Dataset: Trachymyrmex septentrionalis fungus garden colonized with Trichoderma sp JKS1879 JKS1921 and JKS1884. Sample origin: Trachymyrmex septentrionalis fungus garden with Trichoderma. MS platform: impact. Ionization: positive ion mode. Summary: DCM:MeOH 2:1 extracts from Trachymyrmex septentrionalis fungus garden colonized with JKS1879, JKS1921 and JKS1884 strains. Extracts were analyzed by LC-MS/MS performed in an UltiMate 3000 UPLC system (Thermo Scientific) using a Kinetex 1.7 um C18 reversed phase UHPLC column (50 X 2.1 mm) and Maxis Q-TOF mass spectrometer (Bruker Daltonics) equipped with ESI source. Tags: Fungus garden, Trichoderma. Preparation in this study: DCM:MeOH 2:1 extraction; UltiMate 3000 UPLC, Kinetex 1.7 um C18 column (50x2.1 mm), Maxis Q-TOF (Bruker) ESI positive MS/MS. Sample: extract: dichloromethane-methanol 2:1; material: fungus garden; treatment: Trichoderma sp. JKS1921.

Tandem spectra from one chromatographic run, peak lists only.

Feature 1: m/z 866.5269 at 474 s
major [>50%]: [498.291; 610.394]
moderate [15-50%]: [711.409; 413.238; 608.380; 837.525; 381.249; 300.155; 296.197; 810.476; 523.325; 611.396; 499.296; 612.408; 712.411; 412.257; 736.439]
minor [<15%]: [509.312; 838.523; 625.363; 438.275; 609.383]

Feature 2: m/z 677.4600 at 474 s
major [>50%]: [487.269; 575.354; 263.125; 207.099; 423.234; 211.059; 557.347; 435.238]
moderate [15-50%]: [335.145; 463.264; 549.338; 223.133; 322.140; 253.103; 589.367; 153.055; 488.268; 576.360; 405.224; 391.246; 476.351; 407.242]

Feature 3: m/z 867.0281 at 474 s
major [>50%]: [498.291; 610.391; 711.405; 413.239]
moderate [15-50%]: [608.377; 300.156; 381.248; 296.197; 837.518; 611.391; 523.325; 499.295; 712.410; 810.476; 609.382; 412.255; 509.310]
minor [<15%]: [838.520; 736.435; 414.245; 811.477; 625.364]

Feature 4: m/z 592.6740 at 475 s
major [>50%]: [592.673]
minor [<15%]: [590.653; 256.129; 340.387; 211.147; 533.252; 284.332; 590.247; 324.229; 285.324; 369.216; 589.240; 312.360]

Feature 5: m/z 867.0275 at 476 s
major [>50%]: [498.293; 610.392; 711.404; 608.377]
moderate [15-50%]: [381.250; 296.197; 413.239; 300.155; 482.299; 837.519; 499.293; 509.307; 512.308; 313.185; 810.476; 626.352; 611.393; 412.251; 398.242; 838.516; 484.275; 712.404]

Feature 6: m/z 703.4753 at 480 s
major [>50%]: [615.386; 527.297; 463.266]
moderate [15-50%]: [597.375; 335.218; 184.075; 616.389; 391.244; 303.157; 247.131; 486.294; 223.131; 503.297; 475.266; 351.177; 528.300; 317.210; 209.117; 598.379; 375.177; 211.059; 445.256]

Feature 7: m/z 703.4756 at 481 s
major [>50%]: [487.266; 184.075; 463.265; 615.388; 335.219; 223.132]
moderate [15-50%]: [391.246; 575.355; 527.297; 502.364; 597.376; 446.262; 317.207; 475.264; 211.060; 445.256; 488.270; 616.391; 303.157; 464.269; 311.146; 433.255]

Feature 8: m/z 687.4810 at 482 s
major [>50%]: [599.391]
moderate [15-50%]: [687.482; 600.390; 447.272; 375.247; 669.470; 335.220; 558.388; 434.263; 319.222]
minor [<15%]: [547.358; 317.209; 461.284; 391.246; 571.398; 223.128; 322.176; 448.275; 503.336; 670.477; 267.121; 247.129]

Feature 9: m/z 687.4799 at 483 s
major [>50%]: [559.363; 599.389]
moderate [15-50%]: [319.227; 447.273; 560.365; 687.479; 600.394; 375.250; 669.471; 558.384; 335.220; 434.263]
minor [<15%]: [209.113; 547.357; 211.059; 223.133; 503.335; 317.204; 601.399; 303.156; 670.486; 373.240]

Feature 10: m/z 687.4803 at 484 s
major [>50%]: [559.358]
moderate [15-50%]: [560.360; 447.270; 599.391; 319.221; 687.479]
minor [<15%]: [375.248; 317.209; 561.366; 549.489; 223.127; 263.125; 323.145; 211.059; 547.367; 373.232; 600.397; 303.158; 487.266; 597.379; 184.073; 669.472]

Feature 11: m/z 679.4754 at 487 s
major [>50%]: [423.234; 549.339; 263.126]
moderate [15-50%]: [435.233; 207.100; 223.131; 679.477; 335.144; 322.138; 577.371; 211.058; 405.223; 253.104; 550.341; 139.041; 424.239; 407.236; 447.233; 531.332; 504.377; 291.193; 406.229]

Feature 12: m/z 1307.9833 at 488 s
major [>50%]: [451.317]
moderate [15-50%]: [452.321; 469.327]
minor [<15%]: [470.331; 879.648; 453.323; 880.654]

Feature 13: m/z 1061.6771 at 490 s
major [>50%]: [1061.678; 973.590]
moderate [15-50%]: [974.591; 813.483]
minor [<15%]: [901.565; 629.369; 589.335; 975.595; 902.560; 755.471; 643.388; 843.559; 814.482; 613.368; 603.352; 333.202; 741.460; 405.218; 725.460; 915.583; 599.356; 867.560]

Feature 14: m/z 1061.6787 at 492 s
major [>50%]: [1061.680]
moderate [15-50%]: [973.584; 901.566; 755.473; 589.331; 587.353; 603.354; 974.588; 715.444]
minor [<15%]: [741.457; 629.365; 813.478; 641.363; 902.572; 557.343; 737.459; 742.459; 814.478; 733.453; 1043.662; 333.200; 643.388]

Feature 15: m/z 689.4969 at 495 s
major [>50%]: [601.406]
moderate [15-50%]: [689.499; 602.409; 671.491; 449.283; 377.261; 223.132; 447.268; 335.220; 321.241; 211.059; 375.244; 560.404; 319.222; 559.363; 391.244; 434.263]
minor [<15%]: [672.485; 322.170; 139.043; 535.359; 335.182]

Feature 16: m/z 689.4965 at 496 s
major [>50%]: [559.358]
moderate [15-50%]: [560.363; 601.407; 689.494; 671.485; 319.224]
minor [<15%]: [602.408; 223.133; 375.249; 672.491; 263.126; 321.238; 377.263; 139.039; 449.287; 561.362; 549.378; 447.268; 211.058; 475.264; 335.148; 195.099]

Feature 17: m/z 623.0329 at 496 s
major [>50%]: [540.006; 623.033]
moderate [15-50%]: [477.989; 558.016; 393.970; 475.993; 455.985]
minor [<15%]: [415.973; 620.708; 413.976; 541.007; 331.955; 457.985; 289.943; 351.958; 478.990; 559.016; 290.925; 353.956; 245.936; 329.958; 269.939]

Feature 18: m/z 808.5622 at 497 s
major [>50%]: [184.075; 146.986]
moderate [15-50%]: [808.565; 625.518; 749.507; 203.053; 346.272; 201.036; 603.542]
minor [<15%]: [416.314; 626.528; 623.509; 430.333; 638.393; 313.129; 626.388; 750.519; 312.118; 164.996; 610.389; 790.540; 609.374]

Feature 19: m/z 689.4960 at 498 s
major [>50%]: [559.361; 561.377]
moderate [15-50%]: [560.366; 562.382; 689.496]
minor [<15%]: [263.126; 319.223; 375.250; 207.103; 377.265; 447.275; 671.487; 601.405; 335.148; 223.132; 323.146; 563.379; 321.239; 547.367; 211.062; 445.258; 672.494]

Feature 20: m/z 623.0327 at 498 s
major [>50%]: [540.007; 623.032]
moderate [15-50%]: [477.988; 558.018; 475.995; 393.969; 455.988; 413.976]
minor [<15%]: [331.954; 415.973; 541.008; 351.958; 620.706; 457.981; 289.946; 478.984; 353.955; 287.947; 329.960; 395.966; 309.951; 559.020]

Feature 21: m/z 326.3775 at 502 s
major [>50%]: [284.294; 326.375]
moderate [15-50%]: [285.295]
minor [<15%]: [267.265; 144.141; 256.268; 102.093; 282.099; 214.217]

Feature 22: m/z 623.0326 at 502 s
major [>50%]: [623.033; 540.007]
moderate [15-50%]: [477.990; 558.017; 393.971; 475.992; 455.986; 413.977]
minor [<15%]: [415.972; 331.953; 620.706; 541.007; 351.962; 289.943; 395.975; 478.987; 287.947; 290.928; 457.984; 269.941; 291.939; 373.961]

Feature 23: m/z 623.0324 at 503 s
major [>50%]: [540.005; 623.031]
moderate [15-50%]: [477.989; 558.017; 475.994; 393.968; 455.986]
minor [<15%]: [620.709; 415.970; 541.012; 413.976; 351.960; 331.954; 457.983; 289.943; 353.957; 373.965; 559.020; 287.945; 290.926; 478.990; 395.964]

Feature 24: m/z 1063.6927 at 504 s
major [>50%]: [1063.703]
moderate [15-50%]: [933.574; 512.309; 628.352; 903.586; 615.352; 813.486; 629.363]
minor [<15%]: [627.351; 901.566; 742.491; 904.585; 757.499; 743.455; 902.575; 547.315; 571.345; 741.464; 587.363; 429.212; 725.447; 557.345]

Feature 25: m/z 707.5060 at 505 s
major [>50%]: [223.131; 311.145; 211.058; 504.376; 707.504; 435.270]
moderate [15-50%]: [239.126; 139.040; 183.101; 465.282; 198.051; 319.224; 419.275; 295.150; 323.145; 138.031; 153.055; 505.381; 209.117; 519.364; 267.120; 375.252]

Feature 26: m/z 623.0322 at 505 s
major [>50%]: [540.006; 623.032]
moderate [15-50%]: [477.988; 558.016; 475.993; 393.971; 455.986; 413.976]
minor [<15%]: [415.973; 620.708; 331.954; 541.007; 351.960; 289.943; 457.983; 478.991; 559.020; 287.948; 352.950; 290.928; 329.958; 353.953]

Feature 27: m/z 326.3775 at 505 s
major [>50%]: [326.377]
minor [<15%]: [324.321; 284.300; 324.365; 282.314; 140.110; 95.094; 292.082; 109.109; 185.208; 237.098; 147.085; 163.155; 135.120; 284.268; 311.320; 279.162; 283.297]

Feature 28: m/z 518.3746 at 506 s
major [>50%]: [361.191]
moderate [15-50%]: [417.254; 305.129; 362.196]
minor [<15%]: [473.316; 418.256; 249.068; 306.133; 474.320]

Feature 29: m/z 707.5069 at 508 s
major [>50%]: [577.371; 423.234; 447.235]
moderate [15-50%]: [559.360; 578.373; 263.126; 707.508; 207.101; 435.234; 335.146; 322.139; 223.132; 504.374]
minor [<15%]: [405.224; 211.058; 319.223; 448.238; 424.237; 406.233; 253.107; 560.366; 579.379]

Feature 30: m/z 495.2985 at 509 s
major [>50%]: [495.298]
minor [<15%]: [337.271; 215.131; 479.497; 268.292; 455.349; 152.162; 477.373; 284.329; 137.098; 211.115; 110.109; 242.286; 257.226; 143.138; 159.114; 213.119; 140.105; 95.088; 187.040; 139.112; 178.175]
